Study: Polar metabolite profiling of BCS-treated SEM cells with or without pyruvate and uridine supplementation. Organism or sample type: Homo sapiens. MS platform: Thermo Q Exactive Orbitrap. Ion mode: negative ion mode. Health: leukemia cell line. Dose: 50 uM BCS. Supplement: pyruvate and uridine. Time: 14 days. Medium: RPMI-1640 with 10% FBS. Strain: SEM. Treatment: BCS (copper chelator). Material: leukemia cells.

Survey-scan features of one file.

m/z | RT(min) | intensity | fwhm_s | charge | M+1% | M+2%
686.125 | 9.85 | 5.4e5 | 10 | 1 | 26 | 12
184.038 | 9.85 | 1.4e5 | 9 | - | - | -
300.049 | 9.85 | 1.3e5 | 11 | - | - | -
173.118 | 9.85 | 9.5e4 | 83 | - | - | -
213.149 | 9.85 | 9.3e4 | 34 | - | - | -
319.078 | 9.85 | 6.3e4 | 13 | - | - | -
166.023 | 9.85 | 6.2e4 | 6 | - | - | -
135.986 | 9.85 | 5.3e4 | 6 | - | - | -
251.024 | 9.87 | 2.7e5 | 10 | - | - | -
197.979 | 9.87 | 2.2e5 | 19 | - | - | -
689.129 | 9.87 | 1.1e5 | 10 | - | - | -
131.071 | 9.87 | 1.1e5 | 83 | - | - | -
154.014 | 9.87 | 9.8e4 | 53 | - | - | -
111.020 | 9.87 | 8.5e4 | 21 | - | - | -
172.958 | 9.87 | 8.1e4 | 30 | - | - | -
227.129 | 9.87 | 7.4e4 | 4 | - | - | -
197.913 | 9.87 | 7.1e4 | 12 | - | - | -
267.072 | 9.87 | 7.0e4 | 12 | - | - | -
334.125 | 9.87 | 6.6e4 | 10 | - | - | -
185.987 | 9.87 | 5.7e4 | 9 | - | - | -
138.015 | 9.87 | 5.5e4 | 10 | - | - | -
303.044 | 9.87 | 5.5e4 | 16 | - | - | -
164.035 | 9.87 | 5.4e4 | 13 | - | - | -
76.012 | 9.87 | 5.3e4 | 7 | - | - | -
307.065 | 9.90 | 1.3e6 | 10 | 1 | 8 | 6
155.000 | 9.90 | 8.6e5 | 15 | 1 | 9 | 6
123.999 | 9.90 | 6.4e5 | 57 | - | - | -
146.025 | 9.90 | 1.1e5 | 164 | - | - | -
226.083 | 9.90 | 8.1e4 | 11 | - | - | -
90.971 | 9.90 | 7.7e4 | 21 | - | - | -
459.066 | 9.90 | 6.6e4 | 13 | - | - | -
275.041 | 9.90 | 6.5e4 | 24 | - | - | -
211.097 | 9.90 | 5.7e4 | 19 | - | - | -
541.009 | 9.90 | 5.4e4 | 10 | - | - | -
528.040 | 9.92 | 5.3e4 | 13 | - | - | -
525.036 | 9.92 | 3.1e5 | 12 | 1 | 20 | 10
197.996 | 9.92 | 1.5e5 | 7 | - | - | -
197.057 | 9.92 | 1.2e5 | 10 | - | - | -
159.103 | 9.92 | 1.1e5 | 63 | - | - | -
249.061 | 9.92 | 6.9e4 | 12 | - | - | -
509.057 | 9.92 | 6.4e4 | 10 | - | - | -
489.075 | 9.92 | 6.4e4 | 12 | - | - | -
379.032 | 9.92 | 5.9e4 | 9 | - | - | -
412.064 | 9.92 | 5.6e4 | 10 | - | - | -
433.028 | 9.92 | 5.6e4 | 13 | - | - | -
675.073 | 9.94 | 2.9e5 | 9 | 1 | 23 | 17
193.035 | 9.95 | 1.5e5 | 15 | - | - | -
111.045 | 9.95 | 8.5e4 | 16 | - | - | -
153.990 | 9.95 | 8.1e4 | 12 | - | - | -
319.040 | 9.95 | 7.7e4 | 7 | - | - | -
343.020 | 9.95 | 7.3e4 | 7 | - | - | -
269.212 | 9.95 | 6.7e4 | 27 | - | - | -
125.061 | 9.95 | 5.6e4 | 42 | - | - | -
181.087 | 9.95 | 5.3e4 | 7 | - | - | -
236.036 | 9.95 | 5.3e4 | 7 | - | - | -
678.077 | 9.95 | 5.3e4 | 9 | 1 | 21 | -
363.034 | 9.97 | 6.9e5 | 11 | 1 | 12 | -
197.977 | 9.97 | 1.7e5 | 45 | - | - | -
473.081 | 9.97 | 1.4e5 | 10 | 1 | 22 | -
191.010 | 9.97 | 1.3e5 | 9 | - | - | -
697.055 | 9.97 | 9.3e4 | 9 | 1 | 33 | -
178.992 | 9.97 | 7.4e4 | 25 | - | - | -
546.098 | 9.97 | 5.5e4 | 12 | - | - | -
381.044 | 9.99 | 3.7e5 | 12 | 1 | 11 | -
101.061 | 10.00 | 4.0e5 | 322 | - | - | -
475.066 | 10.00 | 1.9e5 | 15 | 1 | 25 | -
127.999 | 10.00 | 1.6e5 | 33 | - | - | -
191.028 | 10.00 | 1.1e5 | 15 | - | - | -
141.092 | 10.00 | 9.4e4 | 69 | - | - | -
128.997 | 10.00 | 7.5e4 | 15 | - | - | -
364.069 | 10.00 | 6.0e4 | 15 | - | - | -
313.078 | 10.00 | 5.3e4 | 9 | - | - | -
164.056 | 10.02 | 6.9e5 | 21 | - | - | -
431.077 | 10.02 | 2.3e5 | 21 | - | - | -
163.061 | 10.02 | 1.4e5 | 173 | - | - | -
166.044 | 10.02 | 1.3e5 | 30 | - | - | -
167.037 | 10.02 | 7.7e4 | 16 | - | - | -
124.023 | 10.02 | 7.5e4 | 48 | - | - | -
86.033 | 10.02 | 6.3e4 | 17 | - | - | -
259.022 | 10.02 | 6.2e4 | 10 | - | - | -
213.001 | 10.02 | 5.4e4 | 12 | - | - | -
584.124 | 10.04 | 1.2e5 | 12 | 1 | 16 | -
566.114 | 10.04 | 1.0e5 | 15 | - | - | -
152.980 | 10.05 | 1.9e5 | 24 | - | - | -
129.014 | 10.05 | 1.4e5 | 9 | - | - | -
100.012 | 10.05 | 1.1e5 | 23 | - | - | -
382.080 | 10.05 | 8.9e4 | 18 | - | - | -
127.040 | 10.05 | 8.7e4 | 79 | - | - | -
145.087 | 10.05 | 7.3e4 | 37 | - | - | -
112.999 | 10.05 | 6.6e4 | 25 | - | - | -
145.123 | 10.05 | 6.0e4 | 10 | - | - | -
402.061 | 10.07 | 4.5e5 | 17 | 1 | 36 | -
423.039 | 10.07 | 3.8e5 | 16 | - | - | -
441.049 | 10.07 | 2.8e5 | 15 | - | - | -
487.100 | 10.07 | 2.3e5 | 9 | 1 | 11 | -
339.057 | 10.07 | 1.9e5 | 13 | 1 | 15 | -
191.012 | 10.07 | 1.4e5 | 11 | - | - | -
505.030 | 10.07 | 7.8e4 | 12 | - | - | -
317.049 | 10.07 | 7.8e4 | 7 | - | - | -
697.141 | 10.07 | 5.6e4 | 7 | - | - | -
